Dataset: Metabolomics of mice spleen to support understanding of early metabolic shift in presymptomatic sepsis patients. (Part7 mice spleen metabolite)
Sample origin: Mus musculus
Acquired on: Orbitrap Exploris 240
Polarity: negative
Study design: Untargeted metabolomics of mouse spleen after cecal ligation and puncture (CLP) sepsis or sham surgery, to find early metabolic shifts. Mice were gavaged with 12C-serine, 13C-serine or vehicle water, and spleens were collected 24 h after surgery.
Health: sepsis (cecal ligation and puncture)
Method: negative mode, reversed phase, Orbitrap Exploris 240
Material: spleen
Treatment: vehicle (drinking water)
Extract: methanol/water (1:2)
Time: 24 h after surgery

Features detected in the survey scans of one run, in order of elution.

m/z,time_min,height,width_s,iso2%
300.204,5.64,1.1e5,3,-
301.050,5.64,1.1e5,3,-
157.872,5.64,1.1e5,16,-
780.921,5.64,1.0e5,3,-
256.955,5.64,1.0e5,14,-
338.015,5.64,1.0e5,4,-
324.133,5.64,9.6e4,3,-
326.830,5.64,8.8e4,4,-
326.997,5.64,8.6e4,2,-
327.986,5.64,8.0e4,3,-
300.041,5.64,7.5e4,3,-
881.377,5.64,7.2e4,3,-
381.163,5.65,4.5e5,3,-
274.141,5.65,3.1e5,3,-
318.167,5.65,3.1e5,3,-
520.300,5.65,2.6e5,3,-
332.183,5.65,2.3e5,3,-
288.157,5.65,2.3e5,4,-
402.150,5.65,1.0e5,3,-
364.172,5.65,1.0e5,3,-
700.336,5.65,9.2e4,3,-
339.838,5.65,6.8e4,9,-
314.136,5.66,1.2e5,3,-
317.126,5.67,5.0e5,3,-
609.337,5.67,5.0e5,3,-
393.128,5.67,2.3e5,3,-
536.294,5.67,2.0e5,3,-
424.058,5.67,1.9e5,3,-
389.183,5.67,1.7e5,3,-
302.172,5.67,1.5e5,3,-
379.175,5.67,1.2e5,3,-
414.029,5.67,1.0e5,3,-
379.060,5.67,1.0e5,3,-
635.807,5.67,9.2e4,3,-
457.192,5.67,8.9e4,4,-
559.278,5.67,8.5e4,2,-
386.154,5.67,7.5e4,3,-
245.114,5.67,7.2e4,3,-
344.183,5.69,6.1e5,3,-
488.158,5.69,4.2e5,2,-
272.162,5.69,3.1e5,3,-
524.135,5.69,3.1e5,3,-
317.045,5.69,2.2e5,3,-
399.272,5.69,1.8e5,3,-
396.127,5.69,1.7e5,3,-
380.230,5.69,1.5e5,3,-
285.107,5.69,1.4e5,3,-
292.130,5.69,1.4e5,3,-
490.289,5.69,1.3e5,3,-
586.151,5.69,1.3e5,3,-
218.117,5.69,1.2e5,3,-
271.039,5.69,1.1e5,3,-
243.116,5.69,1.0e5,3,-
312.042,5.69,8.4e4,3,-
459.210,5.69,8.1e4,3,-
495.247,5.69,7.8e4,3,-
507.119,5.69,7.2e4,3,-
376.155,5.69,6.6e4,3,-
316.036,5.70,5.8e5,3,-
306.008,5.70,4.6e5,4,-
399.225,5.70,4.6e5,3,-
341.984,5.70,2.2e5,3,-
307.016,5.70,2.0e5,3,-
360.178,5.70,1.5e5,3,-
308.005,5.70,1.4e5,4,-
343.981,5.70,1.3e5,3,-
342.992,5.70,1.2e5,3,-
319.045,5.70,1.0e5,3,-
322.141,5.70,9.5e4,3,-
590.285,5.70,9.3e4,2,-
443.215,5.70,8.0e4,3,-
344.988,5.70,7.4e4,3,-
385.032,5.70,7.3e4,3,-
513.218,5.70,7.1e4,3,-
514.214,5.70,7.0e4,3,-
415.220,5.70,6.9e4,3,-
349.152,5.71,2.7e5,3,-
329.183,5.71,1.7e5,3,-
436.134,5.71,1.3e5,3,-
303.120,5.71,1.2e5,3,-
910.938,5.71,7.5e4,3,-
187.861,5.72,7.6e4,10,-
225.897,5.73,4.6e5,6,-
430.181,5.73,3.7e5,3,-
162.839,5.73,3.0e5,15,-
229.874,5.73,1.3e5,7,-
346.162,5.73,1.2e5,3,-
373.209,5.73,1.1e5,3,-
217.866,5.73,1.1e5,5,-
441.176,5.73,1.1e5,3,-
503.197,5.73,9.2e4,3,-
608.269,5.73,8.6e4,4,-
330.052,5.73,8.1e4,3,-
345.128,5.73,7.7e4,3,-
330.167,5.73,7.3e4,4,-
352.164,5.73,7.2e4,3,-
595.183,5.73,6.9e4,3,-
425.181,5.73,6.9e4,3,-
320.023,5.73,6.7e4,3,-
344.183,5.74,4.7e5,3,-
